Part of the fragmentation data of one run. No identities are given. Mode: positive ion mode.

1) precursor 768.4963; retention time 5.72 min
MZ: 162.9554 184.0727 547.4709 585.4306 585.4832 627.5389 709.4214 709.5073 750.5447 768.4946
norm. int.: 23 90 7 11 7 13 177 17 6 999

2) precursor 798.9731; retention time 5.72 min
MZ: 184.0729 558.4908 616.5071 682.4680 739.4219 739.5581 740.5026 741.5432 781.5563 781.6687 782.5193 798.9811
norm. int.: 893 146 347 161 56 112 999 420 58 115 173 174

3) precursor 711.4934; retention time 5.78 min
MZ: 146.9812 184.0730 488.4802 528.4757 652.4689 709.2505
norm. int.: 27 32 19 594 999 17

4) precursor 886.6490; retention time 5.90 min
MZ: 184.0729 367.1395 627.5336 685.5607 703.5744 826.5329 886.6415
norm. int.: 150 9 8 5 181 7 999

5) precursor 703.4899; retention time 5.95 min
MZ: 86.0982 104.1081 125.0005 184.0735 184.7907 184.9573 185.1575 264.2688 502.4980 685.5646 701.3134
norm. int.: 37 14 78 999 13 87 16 10 12 128 61

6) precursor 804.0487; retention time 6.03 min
MZ: 86.0970 146.9816 184.0726 465.2378 502.3295 524.3114 599.5037 619.4733 620.4719 621.4858 744.4649 745.4786 801.9600
norm. int.: 16 105 44 26 12 12 177 24 20 743 11 999 49

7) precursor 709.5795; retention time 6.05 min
MZ: 184.0731 185.0759 186.0776 496.5060 502.4973 520.5109 526.5160 650.5087 707.2909 709.5809
norm. int.: 75 30 23 15 11 12 122 253 6 999

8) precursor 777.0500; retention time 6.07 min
MZ: 125.0004 184.0729 185.0758 594.5215 636.5035 666.4768 692.4998 718.5145 725.5530 726.5591 751.5710 752.5691 775.0848 777.0542
norm. int.: 23 999 105 35 24 23 19 80 103 47 83 20 34 104

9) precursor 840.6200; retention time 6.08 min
MZ: 184.0727 599.4985 621.4839 655.5524 657.4835 745.4754 780.4794 780.5439 781.4775 781.5945 782.5679 804.5502 822.6508 823.5699
norm. int.: 318 40 151 46 122 66 18 19 111 37 999 90 40 18

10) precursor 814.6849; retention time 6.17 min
MZ: 86.0974 184.0725 185.0766 198.0885 627.5377 628.5392 629.5469 631.5153 673.5166 743.6014 755.5040 756.5499 806.5679 814.6776
norm. int.: 43 491 20 23 23 22 749 42 35 29 24 47 831 999

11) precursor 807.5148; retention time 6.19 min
MZ: 86.0977 125.0001 184.0728 184.7905 184.9574 185.0749 496.3394 497.3428 804.9746
norm. int.: 38 77 999 15 54 353 21 23 143

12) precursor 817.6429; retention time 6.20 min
MZ: 86.0971 124.9997 184.0729 185.0758 198.0870 478.3282 550.3295 645.4828 646.4916 746.5699 769.4734 806.5699 807.5726 817.6415
norm. int.: 37 12 208 41 20 11 23 36 12 75 38 148 95 999

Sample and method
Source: Homo sapiens
Preparation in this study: Serum lipid extraction.
Material: serum
Clinical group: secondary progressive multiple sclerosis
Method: LC-QTOF positive mode
Project: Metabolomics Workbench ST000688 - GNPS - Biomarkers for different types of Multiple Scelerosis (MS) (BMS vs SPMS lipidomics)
